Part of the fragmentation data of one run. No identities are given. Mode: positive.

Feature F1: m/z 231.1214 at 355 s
1. 58.9607 162
2. 84.9595 303
3. 166.9406 145
4. 166.9583 170
5. 170.9604 143
6. 180.9764 152
7. 194.8606 145
8. 212.9514 206
9. 214.1424 162
10. 231.1208 1000

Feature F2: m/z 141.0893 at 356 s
1. 76.9274 568
2. 79.0144 1000
3. 79.0462 28
4. 79.0626 40
5. 82.9469 102
6. 90.9793 295
7. 108.9422 380
8. 109.0227 382
9. 118.9221 247
10. 122.9496 547

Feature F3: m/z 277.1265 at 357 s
1. 83.0084 421
2. 98.0352 398
3. 112.0504 1000
4. 134.9403 306
5. 142.0600 437
6. 155.0700 898
7. 171.0646 812
8. 226.9055 298
9. 259.1133 967
10. 277.1237 636

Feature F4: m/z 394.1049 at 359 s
1. 86.0974 111
2. 120.0799 58
3. 162.0224 56
4. 182.9688 112
5. 189.0389 66
6. 209.0814 83
7. 258.8354 116
8. 260.0855 68
9. 311.8726 55
10. 336.1454 1000

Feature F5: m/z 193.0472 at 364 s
1. 58.0645 293
2. 84.9602 1000
3. 85.0844 129
4. 131.0089 330
5. 140.9648 314
6. 156.9647 279
7. 160.9812 214
8. 161.0105 215
9. 164.0053 162
10. 174.8771 244

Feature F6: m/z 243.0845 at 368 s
1. 84.9581 77
2. 125.0037 104
3. 199.0230 99
4. 210.8620 75
5. 210.9108 417
6. 210.9389 170
7. 210.9733 90
8. 225.1707 99
9. 227.9217 212
10. 243.0841 1000

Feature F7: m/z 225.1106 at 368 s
1. 84.9604 470
2. 90.9774 151
3. 137.0596 434
4. 147.9189 188
5. 160.9377 342
6. 172.9320 340
7. 174.9536 335
8. 178.9510 208
9. 192.9426 563
10. 225.1106 1000

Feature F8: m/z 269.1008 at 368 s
1. 83.0117 231
2. 84.9604 380
3. 125.0225 247
4. 136.0730 316
5. 160.8967 259
6. 181.0812 527
7. 207.0977 271
8. 211.0913 496
9. 218.9354 1000
10. 220.8619 450

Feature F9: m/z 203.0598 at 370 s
1. 84.9595 278
2. 99.0261 100
3. 122.9703 140
4. 128.9871 131
5. 138.9613 101
6. 141.0263 83
7. 152.9807 1000
8. 166.9951 280
9. 170.9902 90
10. 185.0098 96

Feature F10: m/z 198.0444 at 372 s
1. 84.9599 1000
2. 99.9745 45
3. 148.0401 46
4. 150.9602 38
5. 152.0399 367
6. 153.0233 50
7. 154.1356 58
8. 162.0173 36
9. 166.9607 108
10. 198.0406 95

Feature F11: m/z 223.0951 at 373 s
1. 105.0696 439
2. 128.9425 480
3. 145.9071 439
4. 147.0368 462
5. 153.8805 436
6. 160.9762 353
7. 172.9362 1000
8. 172.9493 478
9. 204.9819 390
10. 223.0923 327

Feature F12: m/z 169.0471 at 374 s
1. 75.0025 77
2. 76.9260 96
3. 89.0009 109
4. 103.0152 99
5. 106.9928 93
6. 118.9208 581
7. 119.0090 521
8. 122.9492 198
9. 136.9314 1000
10. 151.0317 106

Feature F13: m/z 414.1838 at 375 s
1. 152.9431 58
2. 188.0141 212
3. 226.0755 76
4. 265.1206 226
5. 266.1218 69
6. 301.0980 1000
7. 314.9088 76
8. 334.3726 43
9. 360.8693 71
10. 377.8724 62

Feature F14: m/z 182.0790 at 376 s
1. 135.9395 138
2. 136.9303 63
3. 150.0134 40
4. 172.8970 95
5. 182.0796 1000

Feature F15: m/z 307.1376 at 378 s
1. 183.0569 34
2. 215.0909 30
3. 216.0990 28
4. 234.8749 22
5. 243.1224 47
6. 260.2295 24
7. 280.9468 25
8. 289.1262 1000
9. 307.1355 101

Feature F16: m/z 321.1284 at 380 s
1. 145.0185 172
2. 189.0439 356
3. 215.0567 62
4. 233.0703 614
5. 256.8826 65
6. 272.8482 119
7. 277.0962 559
8. 302.8894 66
9. 303.1432 207
10. 321.1264 1000

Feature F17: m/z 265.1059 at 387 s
1. 60.0510 455
2. 84.9590 418
3. 143.1033 437
4. 158.9934 441
5. 170.9267 307
6. 176.9298 405
7. 196.8751 337
8. 232.9126 340
9. 247.2085 427
10. 265.1057 1000

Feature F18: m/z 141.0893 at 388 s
1. 58.9547 276
2. 63.9282 247
3. 64.9375 456
4. 68.9807 40
5. 74.9300 86
6. 76.9302 741
7. 79.0127 1000
8. 100.9398 195
9. 106.9586 585
10. 122.9093 103

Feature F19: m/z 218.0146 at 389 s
1. 67.9790 629
2. 84.9606 572
3. 106.0842 585
4. 147.0069 593
5. 157.9220 971
6. 158.9150 729
7. 174.0226 704
8. 174.9196 1000
9. 185.8852 654
10. 218.0130 571

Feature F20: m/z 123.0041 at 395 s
1. 58.9531 887
2. 70.0060 163
3. 75.0040 253
4. 76.9979 626
5. 80.9907 150
6. 89.9615 155
7. 90.9039 585
8. 90.9797 1000
9. 92.9920 519
10. 113.0201 237

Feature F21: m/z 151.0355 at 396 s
1. 60.9870 116
2. 65.0060 188
3. 74.9544 112
4. 74.9734 83
5. 83.0086 92
6. 86.9618 291
7. 88.9991 260
8. 103.0143 1000
9. 119.0083 424
10. 133.0264 481

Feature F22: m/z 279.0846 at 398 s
1. 134.9418 151
2. 211.8985 229
3. 214.9138 219
4. 214.9433 266
5. 221.8456 179
6. 227.8857 197
7. 228.9609 144
8. 233.0783 218
9. 261.0164 166
10. 279.0822 1000

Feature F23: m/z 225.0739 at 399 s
1. 61.0106 577
2. 84.9610 1000
3. 163.8862 473
4. 167.1163 464
5. 174.9520 466
6. 183.0457 562
7. 197.8837 510
8. 206.9747 435
9. 207.0997 482
10. 225.0731 440

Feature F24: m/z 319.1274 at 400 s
1. 200.9908 153
2. 208.1004 187
3. 233.0659 337
4. 256.8600 122
5. 272.9577 115
6. 274.1633 106
7. 286.8971 333
8. 286.9305 1000
9. 286.9895 124
10. 300.8966 115

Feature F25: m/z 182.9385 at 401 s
1. 78.0888 37
2. 84.9561 74
3. 122.9990 48
4. 136.9317 627
5. 136.9795 161
6. 150.9384 47
7. 151.0344 93
8. 164.9447 103
9. 165.0502 215
10. 182.9391 1000

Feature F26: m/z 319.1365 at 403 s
1. 82.9451 71
2. 170.0240 131
3. 189.0415 99
4. 250.9087 72
5. 251.8894 74
6. 261.8841 73
7. 268.9174 105
8. 287.1113 1000
9. 301.1301 161
10. 319.1372 897

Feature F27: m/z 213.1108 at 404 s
1. 55.9350 314
2. 84.9589 1000
3. 99.0433 378
4. 134.9404 311
5. 151.0600 301
6. 151.9247 568
7. 163.0149 361
8. 176.9449 311
9. 182.9330 294
10. 213.1078 483

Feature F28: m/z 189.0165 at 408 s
1. 69.0663 451
2. 84.9579 475
3. 98.9734 377
4. 112.9682 446
5. 116.9276 148
6. 120.9589 549
7. 135.9059 914
8. 140.9654 240
9. 145.9444 1000
10. 170.9510 382

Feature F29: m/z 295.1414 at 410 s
1. 82.0739 65
2. 120.0805 329
3. 162.0409 1000
4. 186.0947 82
5. 207.0814 66
6. 211.9425 100
7. 212.9479 79
8. 230.8930 147
9. 258.8712 77
10. 258.9485 195

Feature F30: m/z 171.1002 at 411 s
1. 90.9938 130
2. 104.9601 195
3. 116.9290 154
4. 119.0811 121
5. 120.9544 402
6. 121.0065 487
7. 122.9684 1000
8. 138.9638 109
9. 152.9790 342
10. 153.0319 142

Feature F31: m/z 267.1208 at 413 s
1. 206.9938 38
2. 220.8828 93
3. 230.9604 89
4. 234.8258 49
5. 234.9061 101
6. 235.0599 43
7. 248.9755 49
8. 257.8973 125
9. 258.8614 91
10. 267.1199 1000

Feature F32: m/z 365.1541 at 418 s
1. 155.0684 88
2. 215.0600 43
3. 233.0709 287
4. 254.8709 53
5. 259.0867 70
6. 277.0944 179
7. 321.1218 170
8. 333.1536 164
9. 347.1694 101
10. 365.1544 1000

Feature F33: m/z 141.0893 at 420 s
1. 55.9449 114
2. 56.9419 69
3. 60.9567 55
4. 76.9280 1000
5. 77.0006 112
6. 79.0133 264
7. 84.9608 86
8. 107.0082 123
9. 122.9124 95
10. 122.9485 183

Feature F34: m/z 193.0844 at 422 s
1. 84.9590 391
2. 112.9906 290
3. 123.9094 668
4. 128.9485 338
5. 131.0091 690
6. 136.9303 261
7. 161.0186 574
8. 162.0402 425
9. 174.8838 389
10. 193.0833 1000

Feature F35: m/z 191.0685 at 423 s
1. 74.9300 1000
2. 84.9618 460
3. 87.0418 349
4. 109.0430 558
5. 113.9776 376
6. 128.9441 398
7. 138.9229 380
8. 139.0331 358
9. 154.9749 410
10. 160.0609 859

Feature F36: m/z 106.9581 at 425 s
1. 58.9689 101
2. 59.0072 747
3. 60.9856 115
4. 62.9812 32
5. 74.9314 1000
6. 75.0021 659
7. 75.0246 79
8. 77.0174 91
9. 88.9535 104
10. 89.0185 379

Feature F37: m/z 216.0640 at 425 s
1. 80.9995 355
2. 84.9585 70
3. 136.9318 83
4. 139.9680 119
5. 140.8944 85
6. 140.9140 230
7. 153.9074 178
8. 183.9216 36
9. 197.8984 270
10. 216.0656 1000

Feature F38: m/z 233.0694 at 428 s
1. 70.9805 647
2. 84.9603 791
3. 122.9484 226
4. 125.0283 313
5. 129.0224 635
6. 136.9293 302
7. 141.9443 228
8. 152.9932 189
9. 187.0653 1000
10. 215.0792 194

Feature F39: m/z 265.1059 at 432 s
1. 170.9378 233
2. 182.8699 212
3. 200.9090 197
4. 201.8947 350
5. 214.9210 426
6. 214.9391 247
7. 216.9202 224
8. 219.0180 299
9. 221.8969 350
10. 265.1067 1000

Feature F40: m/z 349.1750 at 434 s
1. 115.0049 363
2. 120.0780 410
3. 196.9251 468
4. 233.0720 373
5. 303.1407 777
6. 317.1179 380
7. 317.1586 1000
8. 321.1243 395
9. 331.1390 474
10. 347.1310 365

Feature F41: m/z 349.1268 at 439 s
1. 110.9750 598
2. 156.1025 517
3. 189.0385 588
4. 219.0052 495
5. 243.0171 510
6. 243.0782 666
7. 253.9233 476
8. 280.8612 577
9. 299.7266 585
10. 317.1565 1000

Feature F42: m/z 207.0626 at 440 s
1. 56.9656 689
2. 62.9873 666
3. 67.0560 911
4. 102.0569 947
5. 126.9465 513
6. 137.9244 1000
7. 140.9777 583
8. 156.9174 738
9. 174.9388 831
10. 189.0042 611

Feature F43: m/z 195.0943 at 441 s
1. 58.0647 152
2. 84.9589 1000
3. 130.9628 127
4. 133.0075 202
5. 136.9304 135
6. 138.0662 839
7. 147.0212 269
8. 148.9594 294
9. 162.9560 117
10. 163.0049 246

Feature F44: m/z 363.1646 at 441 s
1. 93.0684 100
2. 280.2209 58
3. 280.9725 94
4. 294.9231 93
5. 309.9032 63
6. 316.7896 65
7. 321.6909 63
8. 326.8912 77
9. 331.1376 864
10. 363.1638 1000

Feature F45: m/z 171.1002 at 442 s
1. 74.9306 171
2. 94.9394 109
3. 104.9600 119
4. 120.9518 238
5. 121.0038 575
6. 122.9692 1000
7. 134.9420 176
8. 138.9624 188
9. 139.0165 132
10. 152.9806 212

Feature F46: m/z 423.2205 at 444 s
1. 120.0638 46
2. 259.1117 40
3. 277.0967 45
4. 310.3758 48
5. 347.1659 138
6. 364.0792 57
7. 386.1478 35
8. 391.1945 391
9. 401.1810 36
10. 423.2203 1000

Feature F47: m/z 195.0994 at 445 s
1. 84.9599 1000
2. 111.0458 94
3. 119.0079 116
4. 130.9467 122
5. 133.0050 131
6. 138.0659 256
7. 147.0189 152
8. 148.9593 151
9. 150.9644 122
10. 176.9504 144

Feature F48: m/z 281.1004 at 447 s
1. 58.9611 128
2. 84.9602 127
3. 123.0434 130
4. 198.9316 219
5. 212.9450 528
6. 216.9425 411
7. 230.9136 129
8. 230.9577 293
9. 244.9482 191
10. 281.1001 1000

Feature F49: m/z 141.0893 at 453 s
1. 76.9272 1000
2. 76.9941 341
3. 79.0131 679
4. 82.9446 205
5. 96.9283 534
6. 108.9550 464
7. 108.9679 321
8. 109.0248 592
9. 122.9495 255
10. 122.9935 231

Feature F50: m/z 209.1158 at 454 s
1. 85.1002 76
2. 153.8832 63
3. 162.9357 33
4. 168.0437 91
5. 177.0306 30
6. 189.8897 61
7. 190.9730 29
8. 191.0107 29
9. 192.9155 52
10. 209.1163 1000

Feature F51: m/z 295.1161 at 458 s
1. 89.0567 36
2. 138.0612 35
3. 175.0851 90
4. 191.0666 57
5. 207.0999 127
6. 230.9586 68
7. 249.1079 37
8. 263.0056 43
9. 277.1015 53
10. 295.1165 1000

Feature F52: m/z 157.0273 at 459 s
1. 74.9298 1000
2. 92.9003 775
3. 92.9484 160
4. 103.9583 493
5. 108.9445 241
6. 110.9755 286
7. 116.9360 154
8. 117.9444 651
9. 128.9294 499
10. 130.9237 557

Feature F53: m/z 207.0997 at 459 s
1. 56.9666 524
2. 84.9580 1000
3. 131.0704 436
4. 133.0298 266
5. 138.9336 288
6. 140.9842 272
7. 163.0616 421
8. 189.1480 301
9. 190.8544 331
10. 207.0969 479

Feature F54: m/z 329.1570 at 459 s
1. 136.9315 729
2. 137.0573 773
3. 139.0128 556
4. 183.0638 903
5. 197.0800 1000
6. 228.8687 594
7. 255.1188 755
8. 283.0783 798
9. 286.3587 827
10. 329.1589 559

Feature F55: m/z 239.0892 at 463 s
1. 90.9779 66
2. 144.9787 55
3. 192.9656 69
4. 196.0387 71
5. 206.8863 202
6. 206.9569 68
7. 207.0129 84
8. 220.9604 92
9. 229.9302 120
10. 239.0886 1000

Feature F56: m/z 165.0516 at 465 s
1. 56.9407 368
2. 68.9824 517
3. 86.9540 521
4. 100.9328 1000
5. 102.9708 246
6. 103.0146 524
7. 116.9921 291
8. 117.0294 626
9. 132.9027 533
10. 146.9605 275

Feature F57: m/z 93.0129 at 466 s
1. 56.9653 26
2. 60.9504 64
3. 75.0017 121
4. 75.0135 48
5. 77.0363 13
6. 84.9571 21
7. 88.9517 21
8. 90.9979 176
9. 91.0317 11
10. 93.0127 1000

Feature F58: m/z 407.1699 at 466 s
1. 125.0188 83
2. 189.0444 90
3. 233.0688 174
4. 258.8473 96
5. 277.0967 191
6. 308.9986 91
7. 321.1234 1000
8. 345.7862 103
9. 375.1640 321
10. 376.1659 78

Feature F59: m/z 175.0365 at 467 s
1. 73.0839 153
2. 81.0700 169
3. 84.9601 1000
4. 85.0113 167
5. 87.0024 143
6. 124.9377 168
7. 124.9661 352
8. 129.0208 208
9. 142.9465 201
10. 156.9603 204

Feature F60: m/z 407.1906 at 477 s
1. 171.0619 44
2. 204.0860 41
3. 211.0296 81
4. 232.1923 193
5. 238.9710 51
6. 345.0464 56
7. 356.9349 87
8. 356.9515 68
9. 375.1620 599
10. 407.1896 1000

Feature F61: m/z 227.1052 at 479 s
1. 145.0182 292
2. 145.0798 79
3. 151.9582 88
4. 161.0645 130
5. 171.9227 83
6. 174.0714 98
7. 183.0779 99
8. 189.0442 336
9. 205.0940 467
10. 227.1046 1000

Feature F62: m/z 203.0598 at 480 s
1. 56.9628 163
2. 84.9602 1000
3. 120.9560 228
4. 122.9688 360
5. 127.0069 160
6. 136.9845 273
7. 139.0449 253
8. 152.9793 868
9. 157.0543 256
10. 166.9955 360

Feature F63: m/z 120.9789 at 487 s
1. 60.9550 52
2. 60.9871 46
3. 84.9593 90
4. 88.9524 1000
5. 91.0339 48
6. 93.0120 327
7. 102.9701 319
8. 103.0073 147
9. 104.9362 113
10. 105.0296 47

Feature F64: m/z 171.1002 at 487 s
1. 82.9215 299
2. 106.9887 227
3. 116.9319 343
4. 120.9514 729
5. 121.0047 1000
6. 121.1277 228
7. 122.9683 786
8. 123.9665 234
9. 138.9642 344
10. 143.9444 455

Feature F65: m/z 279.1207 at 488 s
1. 80.9498 595
2. 160.0172 417
3. 191.1057 347
4. 215.8978 261
5. 225.8895 251
6. 228.9284 278
7. 233.0657 178
8. 242.9819 355
9. 273.8471 196
10. 279.1218 1000

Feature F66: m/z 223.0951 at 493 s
1. 84.9592 13
2. 112.0073 18
3. 190.9102 29
4. 190.9443 165
5. 191.0168 82
6. 197.9798 106
7. 204.9879 31
8. 206.9334 50
9. 214.9382 24
10. 223.0942 1000

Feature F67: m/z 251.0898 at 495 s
1. 194.0908 51
2. 199.8707 66
3. 199.8976 92
4. 204.9823 47
5. 218.9426 95
6. 218.9897 111
7. 219.0107 147
8. 219.0418 138
9. 232.9171 49
10. 251.0887 1000

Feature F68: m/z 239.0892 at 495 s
1. 68.9641 120
2. 88.9502 149
3. 98.9740 109
4. 160.9395 174
5. 174.9300 133
6. 188.9320 84
7. 206.8902 297
8. 206.9545 75
9. 206.9784 98
10. 239.0893 1000

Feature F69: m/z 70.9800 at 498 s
1. 56.9655 232
2. 70.9818 1000

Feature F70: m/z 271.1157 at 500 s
1. 206.8882 27
2. 232.8675 39
3. 238.9033 13
4. 238.9446 46
5. 238.9637 20
6. 239.0501 20
7. 252.8919 36
8. 252.9380 13
9. 261.9046 55
10. 271.1158 1000

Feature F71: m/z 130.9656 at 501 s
1. 84.9595 1000
2. 86.9516 63
3. 86.9716 38
4. 126.9488 54
5. 130.9656 771

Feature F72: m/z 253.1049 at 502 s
1. 84.9595 1000
2. 144.9254 555
3. 174.9321 536
4. 174.9558 757
5. 207.0207 373
6. 216.9389 638
7. 219.8651 486
8. 221.0649 578
9. 234.9086 711
10. 235.0939 840

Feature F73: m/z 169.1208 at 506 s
1. 100.9543 153
2. 101.0094 131
3. 103.0133 190
4. 108.9685 154
5. 118.9205 770
6. 118.9662 301
7. 119.0107 979
8. 133.0245 336
9. 136.9315 1000
10. 138.9832 155

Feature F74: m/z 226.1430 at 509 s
1. 76.0411 117
2. 84.9595 369
3. 126.9527 150
4. 162.9236 169
5. 162.9482 143
6. 191.0702 109
7. 194.1157 1000
8. 194.9519 133
9. 208.0632 186
10. 226.1425 342

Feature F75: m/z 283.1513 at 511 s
1. 111.0058 116
2. 139.0726 254
3. 155.9232 121
4. 167.0714 159
5. 169.0456 99
6. 195.1319 139
7. 232.9124 99
8. 265.0977 95
9. 265.1392 96
10. 283.1511 1000

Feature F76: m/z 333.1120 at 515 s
1. 252.9165 178
2. 254.8668 225
3. 255.8693 333
4. 269.0770 169
5. 279.8712 180
6. 280.1448 239
7. 282.9225 153
8. 314.8414 199
9. 315.8968 170
10. 333.1157 1000

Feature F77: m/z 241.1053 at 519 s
1. 88.9780 291
2. 125.0430 395
3. 127.0105 260
4. 134.9407 195
5. 135.0284 226
6. 149.0238 238
7. 153.0207 246
8. 188.9408 313
9. 190.9397 242
10. 241.1052 1000

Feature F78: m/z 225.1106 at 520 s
1. 84.9607 840
2. 86.9557 197
3. 132.9033 199
4. 148.9080 203
5. 162.9695 106
6. 166.0648 348
7. 172.9298 157
8. 193.8073 203
9. 196.8647 154
10. 225.1077 1000

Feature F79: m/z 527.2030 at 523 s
1. 79.0546 27
2. 233.0688 48
3. 277.0969 36
4. 303.1095 31
5. 342.7147 21
6. 409.1754 43
7. 453.2019 1000
8. 454.2026 47
9. 481.1883 26
10. 527.1952 31

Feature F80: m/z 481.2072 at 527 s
1. 200.1037 67
2. 301.1658 60
3. 361.1432 61
4. 380.7961 64
5. 382.8501 58
6. 409.1725 61
7. 435.2202 140
8. 435.3707 59
9. 453.2027 114
10. 481.2105 1000

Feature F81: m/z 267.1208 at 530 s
1. 84.9585 531
2. 127.9340 592
3. 136.9319 696
4. 170.9357 576
5. 188.9277 453
6. 216.9384 787
7. 220.8864 339
8. 235.9569 496
9. 239.8694 526
10. 267.1204 1000

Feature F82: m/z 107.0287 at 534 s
1. 74.9299 193
2. 77.0178 141
3. 78.0923 20
4. 88.9553 15
5. 89.0162 70
6. 97.9573 70
7. 105.0149 38
8. 107.0285 1000

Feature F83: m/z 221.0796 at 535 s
1. 74.9285 378
2. 106.0647 428
3. 109.0998 545
4. 152.9782 1000
5. 170.9205 521
6. 174.8781 823
7. 174.9903 642
8. 188.8793 304
9. 188.9057 243
10. 203.1064 279

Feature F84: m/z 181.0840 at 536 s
1. 84.9602 1000
2. 116.9736 137
3. 120.9902 92
4. 121.0092 220
5. 134.9432 356
6. 134.9648 107
7. 148.9993 132
8. 149.0253 93
9. 163.0138 82
10. 167.0105 109

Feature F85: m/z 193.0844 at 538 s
1. 84.9589 1000
2. 116.9609 112
3. 116.9951 96
4. 128.9662 88
5. 131.0085 215
6. 148.9678 103
7. 161.0205 360
8. 172.9314 151
9. 176.1448 151
10. 193.0839 150

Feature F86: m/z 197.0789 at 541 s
1. 84.9596 256
2. 102.9718 556
3. 131.0185 709
4. 132.9086 382
5. 146.9355 1000
6. 146.9565 798
7. 147.0011 307
8. 147.0406 341
9. 178.9492 511
10. 178.9743 374

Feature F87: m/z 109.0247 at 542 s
1. 76.9275 387
2. 79.0135 370
3. 84.9588 76
4. 101.9570 39
5. 107.0132 137
6. 109.0244 1000

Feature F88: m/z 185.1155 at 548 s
1. 56.9623 278
2. 88.9543 282
3. 100.1108 402
4. 107.0845 268
5. 120.9534 347
6. 122.9690 478
7. 136.9841 533
8. 149.0613 452
9. 166.9923 281
10. 185.1160 1000

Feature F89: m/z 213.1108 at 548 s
1. 84.9595 902
2. 88.0179 600
3. 95.0166 304
4. 123.0140 388
5. 124.9600 391
6. 139.0049 479
7. 151.9177 427
8. 152.9809 314
9. 181.0822 833
10. 195.0345 1000

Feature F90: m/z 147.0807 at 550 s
1. 55.0027 166
2. 68.9813 1000
3. 84.9595 410
4. 86.9933 230
5. 88.9816 205
6. 90.9036 425
7. 90.9315 217
8. 114.9873 322
9. 116.9949 160
10. 119.0100 182

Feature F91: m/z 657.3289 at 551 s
1. 557.6892 722
2. 591.1317 710
3. 619.8750 710
4. 648.4835 536
5. 649.1889 597
6. 652.3655 722
7. 654.0392 724
8. 654.3393 461
9. 655.0319 1000
10. 655.6497 715

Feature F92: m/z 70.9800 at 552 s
1. 55.2241 60
2. 55.9314 29
3. 65.4453 68
4. 70.9795 1000

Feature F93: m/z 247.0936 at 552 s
1. 84.9599 1000
2. 98.0947 318
3. 105.0029 270
4. 129.0196 293
5. 170.9730 187
6. 182.9613 242
7. 196.9866 247
8. 210.9993 271
9. 214.9196 513
10. 247.0948 250

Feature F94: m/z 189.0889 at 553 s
1. 84.9597 1000
2. 85.9592 520
3. 100.9708 171
4. 112.9749 153
5. 125.9593 207
6. 127.0072 185
7. 136.9313 288
8. 156.9356 204
9. 158.9940 424
10. 189.0854 306

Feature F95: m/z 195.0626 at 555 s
1. 130.9655 43
2. 151.0582 12
3. 162.9298 14
4. 176.9478 13
5. 177.0382 12
6. 195.0636 1000

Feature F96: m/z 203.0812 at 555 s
1. 78.9946 180
2. 84.9594 216
3. 120.9128 173
4. 122.9685 283
5. 127.0048 273
6. 136.9852 479
7. 152.9803 1000
8. 158.9298 217
9. 166.9943 333
10. 203.0808 311

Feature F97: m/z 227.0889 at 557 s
1. 63.0211 250
2. 75.0008 145
3. 75.0103 201
4. 84.9599 1000
5. 85.0115 226
6. 141.1173 180
7. 150.9400 154
8. 162.9090 241
9. 177.0290 208
10. 194.9371 406

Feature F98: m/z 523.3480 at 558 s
1. 97.0621 68
2. 117.0673 33
3. 125.0579 34
4. 221.1210 38
5. 293.1858 48
6. 323.1422 35
7. 328.1935 33
8. 491.3208 345
9. 511.8793 66
10. 523.3471 1000

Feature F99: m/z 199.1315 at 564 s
1. 81.0699 847
2. 84.9572 318
3. 100.0919 787
4. 110.1034 295
5. 150.9656 499
6. 152.9047 370
7. 162.0399 295
8. 166.9395 373
9. 176.9641 378
10. 199.1308 1000

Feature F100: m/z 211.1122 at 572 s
1. 56.9998 541
2. 84.9569 957
3. 105.0109 486
4. 147.1167 416
5. 156.9501 519
6. 160.9910 1000
7. 162.0201 518
8. 174.9993 542
9. 192.9359 392
10. 211.1112 355

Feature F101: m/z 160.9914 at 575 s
1. 56.9645 87
2. 68.9869 98
3. 83.0087 82
4. 85.0237 78
5. 105.0300 80
6. 116.9326 69
7. 117.0010 1000
8. 129.0135 94
9. 131.0061 109
10. 160.9904 387

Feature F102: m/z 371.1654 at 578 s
1. 189.0438 506
2. 233.0677 638
3. 277.0982 436
4. 303.1069 192
5. 304.1337 202
6. 326.0900 279
7. 326.1459 223
8. 348.1621 1000
9. 348.6674 270
10. 365.1467 157

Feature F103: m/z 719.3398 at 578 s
1. 648.3521 32
2. 673.3328 118
3. 674.3307 32
4. 701.5474 38
5. 704.7612 26
6. 714.9946 55
7. 715.5953 26
8. 716.2743 107
9. 717.4297 55
10. 719.3390 1000

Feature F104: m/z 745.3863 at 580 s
1. 714.1884 68
2. 721.1652 69
3. 739.1600 73
4. 741.7470 67
5. 742.5145 79
6. 742.9129 69
7. 743.0611 67
8. 743.1573 76
9. 743.7912 68
10. 745.3815 1000

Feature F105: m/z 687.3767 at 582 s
1. 81.0336 101
2. 83.0480 113
3. 95.0487 66
4. 101.0562 58
5. 109.0644 56
6. 123.0808 54
7. 133.0633 61
8. 237.1461 59
9. 655.3492 50
10. 687.3774 1000

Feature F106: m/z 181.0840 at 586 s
1. 84.9595 1000
2. 89.0170 87
3. 93.0097 155
4. 109.0206 78
5. 116.9318 137
6. 121.0070 75
7. 134.9417 151
8. 145.0151 83
9. 148.9717 87
10. 150.9667 130

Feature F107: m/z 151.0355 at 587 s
1. 73.0033 107
2. 84.9594 81
3. 86.9592 473
4. 88.9985 625
5. 90.9030 137
6. 100.9753 75
7. 103.0141 1000
8. 105.0020 80
9. 119.0087 377
10. 133.0231 163

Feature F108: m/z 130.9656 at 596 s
1. 73.0646 156
2. 84.9598 1000
3. 85.1196 27
4. 86.9724 125
5. 99.9345 20
6. 102.9645 91
7. 102.9931 25
8. 113.0265 39
9. 130.9658 773

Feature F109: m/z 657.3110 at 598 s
1. 55.0533 124
2. 79.0542 162
3. 81.0330 99
4. 83.0489 109
5. 93.0692 90
6. 123.0816 145
7. 125.0592 125
8. 131.0857 154
9. 143.0691 110
10. 657.3105 1000

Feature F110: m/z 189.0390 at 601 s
1. 92.9016 566
2. 92.9477 927
3. 100.9530 424
4. 112.9887 1000
5. 114.9174 853
6. 127.0075 675
7. 128.0596 396
8. 139.9769 931
9. 144.9371 951
10. 171.0082 877

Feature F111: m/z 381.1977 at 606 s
1. 133.0856 15
2. 188.1015 13
3. 349.0195 7
4. 373.2123 43
5. 373.7178 11
6. 381.1966 1000

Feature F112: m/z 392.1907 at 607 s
1. 89.0586 250
2. 175.1130 433
3. 199.1796 306
4. 233.0689 1000
5. 259.0821 339
6. 279.1513 296
7. 320.2218 254
8. 336.8430 261
9. 360.1484 402
10. 360.1764 391

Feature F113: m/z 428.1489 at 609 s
1. 102.0925 33
2. 160.9881 93
3. 167.0812 51
4. 253.9417 52
5. 268.1604 35
6. 279.0710 82
7. 290.1503 593
8. 331.0905 51
9. 391.8826 40
10. 428.1487 1000

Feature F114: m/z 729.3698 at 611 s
1. 724.9089 48
2. 726.4144 63
3. 726.5349 52
4. 726.7879 49
5. 727.1681 97
6. 727.2614 61
7. 727.4263 48
8. 727.4975 56
9. 727.5853 52
10. 729.3730 1000

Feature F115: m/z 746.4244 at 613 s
1. 729.3819 72
2. 731.2985 62
3. 741.0161 62
4. 741.5081 62
5. 742.8984 65
6. 743.5740 94
7. 743.7015 74
8. 743.8364 76
9. 744.2137 64
10. 746.4238 1000

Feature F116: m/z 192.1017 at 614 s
1. 51.9405 447
2. 84.9591 344
3. 101.9326 588
4. 112.9892 430
5. 124.9891 388
6. 127.9544 365
7. 146.0152 403
8. 147.0488 512
9. 172.9358 1000
10. 192.1008 725

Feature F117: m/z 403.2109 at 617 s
1. 233.0751 7
2. 353.2171 10
3. 370.9048 7
4. 373.1311 9
5. 395.2305 72
6. 403.2105 1000

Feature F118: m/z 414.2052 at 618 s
1. 73.0298 242
2. 145.0198 193
3. 233.0735 527
4. 234.0689 250
5. 259.0875 250
6. 277.0939 386
7. 326.1646 255
8. 392.6876 293
9. 398.2007 471
10. 414.2074 1000

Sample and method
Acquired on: 6545 Q-TOF LC/MS
Preparation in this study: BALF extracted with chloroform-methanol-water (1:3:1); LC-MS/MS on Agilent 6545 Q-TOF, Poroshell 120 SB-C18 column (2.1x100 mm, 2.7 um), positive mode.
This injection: run type: pooled QC
Study: Metadata upload MSV000089900 -GNPS - Untargeted metabolomics of mice BALF (treatment of ARDS with engineered EVs) (POSITIVE mode)
